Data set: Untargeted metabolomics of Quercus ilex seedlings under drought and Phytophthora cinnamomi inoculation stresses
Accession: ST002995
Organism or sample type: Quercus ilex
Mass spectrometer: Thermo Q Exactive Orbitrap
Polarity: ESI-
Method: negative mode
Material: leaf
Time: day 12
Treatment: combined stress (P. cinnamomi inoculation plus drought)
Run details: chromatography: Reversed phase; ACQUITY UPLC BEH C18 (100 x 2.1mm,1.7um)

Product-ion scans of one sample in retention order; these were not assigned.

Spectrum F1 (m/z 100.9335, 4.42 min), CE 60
100.9337|100 83.9310|17
73.0294|7 59.0138|5

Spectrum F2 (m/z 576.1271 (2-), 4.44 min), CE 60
125.0245|100 151.0402|38
123.0452|32 300.9989|25
289.0724|24 161.0250|24
109.0295|17 133.0298|16
243.0306|16 407.0780|15
91.4612|13 175.0401|12
122.0375|11 137.0244|10
149.0249|9 177.0197|8
287.0557|8 424.0803|7

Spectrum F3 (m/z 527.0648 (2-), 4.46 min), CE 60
300.9992|100 275.0201|11
229.0144|9 145.0296|9
249.0406|8 283.9964|7
201.0196|7 299.9913|7
173.0246|7 302.0031|6
185.0246|5 117.0347|5
123.0452|5 257.0096|5
245.0092|5 163.0402|4
421.0415|4 109.0296|4

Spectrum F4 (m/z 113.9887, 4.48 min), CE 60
68.9958|100 69.9992|94
113.9890|5

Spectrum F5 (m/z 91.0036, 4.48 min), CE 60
76.4552|100 60.7019|97
54.1888|90

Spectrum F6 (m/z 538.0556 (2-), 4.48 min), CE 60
300.9993|100 275.0196|38
322.9813|20 299.9904|19
229.0148|17 91.4635|14
145.0299|12 91.4577|10
201.0198|10 245.0089|9
163.0405|9 173.0252|9
225.8037|8 257.0102|8
560.2127|8 332.8094|7
552.6396|7 302.0026|7

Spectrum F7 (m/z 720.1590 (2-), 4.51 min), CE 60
125.0246|100 289.0716|29
161.0246|28 151.0406|24
407.0769|18 243.0299|15
109.0295|15 123.0454|14
287.0561|14 137.0252|12
255.0310|11 175.0403|11
133.0295|11 245.0456|9
165.0193|8 199.0395|7
164.0120|7 159.0454|7

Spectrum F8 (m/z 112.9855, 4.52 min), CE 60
68.9958|100 112.9857|3

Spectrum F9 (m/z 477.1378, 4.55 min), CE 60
78.9591|100 96.9697|63

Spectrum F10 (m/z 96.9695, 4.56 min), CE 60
78.9591|100 96.9697|9

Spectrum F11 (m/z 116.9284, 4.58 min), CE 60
116.9286|100 99.9259|88
73.0295|4

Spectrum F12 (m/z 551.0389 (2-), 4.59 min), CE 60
300.9993|100 125.0246|36
169.0146|26 123.0090|22
275.0197|21 391.0311|18
95.0140|18 229.0147|16
299.9913|12 145.0298|11
173.0242|10 201.0197|10
245.0102|9 124.0165|8
257.0098|8 302.0020|7
133.0297|6 161.0251|6

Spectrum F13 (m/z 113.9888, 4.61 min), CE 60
68.9958|100 69.9992|94
113.9889|4

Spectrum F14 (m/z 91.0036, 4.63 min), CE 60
84.4896|100 51.5723|99
82.6997|96 55.1185|94
68.1702|88

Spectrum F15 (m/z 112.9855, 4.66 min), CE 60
68.9958|100 112.9858|3

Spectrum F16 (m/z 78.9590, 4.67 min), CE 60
78.9592|100 62.9640|1

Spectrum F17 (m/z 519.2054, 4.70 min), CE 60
68.9958|100 112.9855|64
78.9591|19 96.9696|14
57.0345|12 179.0716|12
121.0301|8 269.3266|7

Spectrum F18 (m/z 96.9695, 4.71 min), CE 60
78.9591|100 96.9697|9

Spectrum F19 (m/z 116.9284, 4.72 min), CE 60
116.9287|100 99.9259|93
73.0295|3

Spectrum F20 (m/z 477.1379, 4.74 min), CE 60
78.9592|100 96.9697|61

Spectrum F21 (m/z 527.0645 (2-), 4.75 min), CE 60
300.9991|100 275.0201|10
145.0296|9 229.0143|9
302.0036|8 249.0407|7
283.9965|7 299.9929|7
421.0414|6 201.0198|6
96.9699|6 257.0100|6
157.0295|5 78.9591|5
91.4634|5 185.0242|5
173.0244|5 163.0406|4

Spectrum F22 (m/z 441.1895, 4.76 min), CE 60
68.9958|100 78.9590|75
289.0728|67 96.9697|59
109.0300|52 112.9850|51
253.8254|39 284.2800|36
65.0022|34 79.0694|31
59.0385|26

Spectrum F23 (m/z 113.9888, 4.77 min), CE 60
68.9958|100 69.9992|94
113.9890|5

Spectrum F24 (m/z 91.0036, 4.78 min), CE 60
87.8192|100 69.7985|95
79.7034|91 68.8913|81
54.3396|79 57.8649|74

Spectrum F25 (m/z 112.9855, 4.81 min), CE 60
68.9958|100 112.9857|2

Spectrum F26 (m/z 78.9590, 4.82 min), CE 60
78.9592|100 62.9641|1

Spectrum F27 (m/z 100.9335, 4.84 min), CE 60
100.9337|100 83.9308|15
73.0294|7 59.0139|2

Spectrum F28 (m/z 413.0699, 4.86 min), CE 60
68.9958|100 112.9857|40

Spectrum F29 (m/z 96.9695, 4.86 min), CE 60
78.9591|100 96.9697|9

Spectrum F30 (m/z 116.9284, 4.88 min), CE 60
116.9287|100 99.9259|91
73.0296|3

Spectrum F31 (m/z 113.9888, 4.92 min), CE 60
68.9958|100 69.9992|95
113.9889|5

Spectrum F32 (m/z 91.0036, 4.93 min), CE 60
57.0312|100 53.0868|94

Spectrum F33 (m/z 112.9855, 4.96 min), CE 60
68.9958|100 112.9857|3

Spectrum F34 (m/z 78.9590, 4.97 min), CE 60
78.9592|100 62.9641|1

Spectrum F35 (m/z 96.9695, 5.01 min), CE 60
78.9591|100 96.9697|9

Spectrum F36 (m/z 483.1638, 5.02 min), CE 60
78.9592|100 96.9697|63

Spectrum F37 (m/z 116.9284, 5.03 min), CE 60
116.9287|100 99.9259|90
73.0296|2

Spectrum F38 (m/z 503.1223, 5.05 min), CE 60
116.9287|100 99.9259|43
78.9591|5 311.1035|4
96.9699|3 245.0469|3

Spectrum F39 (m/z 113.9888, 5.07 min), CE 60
68.9959|100 69.9992|94
113.9890|5

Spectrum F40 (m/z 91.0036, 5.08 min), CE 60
87.2455|100 82.0478|99
74.4393|92 74.8854|82
73.7418|81 78.2707|74
50.6800|71

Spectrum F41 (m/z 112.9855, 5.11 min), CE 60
68.9958|100 112.9857|3

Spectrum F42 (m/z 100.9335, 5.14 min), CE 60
100.9337|100 83.9310|14
73.0297|4 59.0137|2

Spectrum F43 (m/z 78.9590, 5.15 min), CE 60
78.9591|100 62.9642|1

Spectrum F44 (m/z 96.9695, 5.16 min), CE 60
78.9591|100 96.9697|9

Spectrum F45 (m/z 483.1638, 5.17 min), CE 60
78.9592|100 96.9697|69

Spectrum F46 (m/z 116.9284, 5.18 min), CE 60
116.9287|100 99.9259|88
73.0296|2

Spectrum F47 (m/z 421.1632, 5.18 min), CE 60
259.0616|100 273.2025|67
386.4019|63 164.1714|63
73.9264|44

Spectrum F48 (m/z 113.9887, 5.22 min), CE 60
68.9959|100 69.9992|100
113.9891|5

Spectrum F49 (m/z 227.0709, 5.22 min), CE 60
68.9958|100 112.9857|32
78.9591|29 227.0714|16
136.9324|11 143.0501|9
164.9273|5 180.9225|4
185.0605|4 130.9838|4
102.9892|2

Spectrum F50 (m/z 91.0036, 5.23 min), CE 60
91.4616|100 90.8069|88
90.9340|63

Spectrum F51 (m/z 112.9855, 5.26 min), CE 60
68.9958|100 112.9857|2

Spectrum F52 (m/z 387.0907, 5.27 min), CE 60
68.9959|100 112.9857|42
167.0356|2

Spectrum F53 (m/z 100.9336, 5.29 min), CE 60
100.9337|100 83.9309|17
73.0295|3 59.0138|3

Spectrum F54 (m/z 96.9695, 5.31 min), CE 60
78.9591|100 96.9697|8

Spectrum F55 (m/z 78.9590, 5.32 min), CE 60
78.9592|100 62.9642|1

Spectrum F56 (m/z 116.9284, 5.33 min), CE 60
116.9287|100 99.9259|89
73.0296|2

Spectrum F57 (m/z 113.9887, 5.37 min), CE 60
68.9958|100 69.9992|95
113.9890|5

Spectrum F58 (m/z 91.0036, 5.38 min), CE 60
83.8650|100 63.0745|72

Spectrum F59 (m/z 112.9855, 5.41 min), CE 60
68.9958|100 112.9856|3

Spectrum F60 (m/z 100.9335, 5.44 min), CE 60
100.9337|100 83.9309|18
73.0295|3 59.0139|2
85.9065|1

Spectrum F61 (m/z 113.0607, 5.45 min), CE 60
68.9958|100

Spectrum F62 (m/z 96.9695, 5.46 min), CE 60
78.9591|100 96.9697|9

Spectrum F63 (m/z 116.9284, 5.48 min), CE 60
116.9287|100 99.9259|93

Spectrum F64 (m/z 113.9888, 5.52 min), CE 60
68.9958|100 69.9992|97
113.9890|5

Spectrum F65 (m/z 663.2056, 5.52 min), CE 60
78.9591|100 96.9697|66

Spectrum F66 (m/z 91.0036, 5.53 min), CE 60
60.7777|100 88.3363|100
79.7669|97 71.1733|91
66.4441|81

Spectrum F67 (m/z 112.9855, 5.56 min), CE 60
68.9958|100 112.9856|2

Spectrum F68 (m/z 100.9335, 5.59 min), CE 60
100.9337|100 83.9310|15
73.0296|2 59.0138|2

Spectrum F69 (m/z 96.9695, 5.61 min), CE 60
78.9591|100 96.9697|9

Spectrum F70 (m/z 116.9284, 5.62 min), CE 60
116.9287|100 99.9259|89

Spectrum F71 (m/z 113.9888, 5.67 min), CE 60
68.9959|100 69.9992|97
113.9890|5

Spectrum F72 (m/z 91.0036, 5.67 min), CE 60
85.3708|100

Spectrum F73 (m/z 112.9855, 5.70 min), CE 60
68.9958|100 112.9857|2

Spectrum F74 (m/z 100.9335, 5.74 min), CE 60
100.9337|100 83.9309|16
73.0295|2 59.0138|1
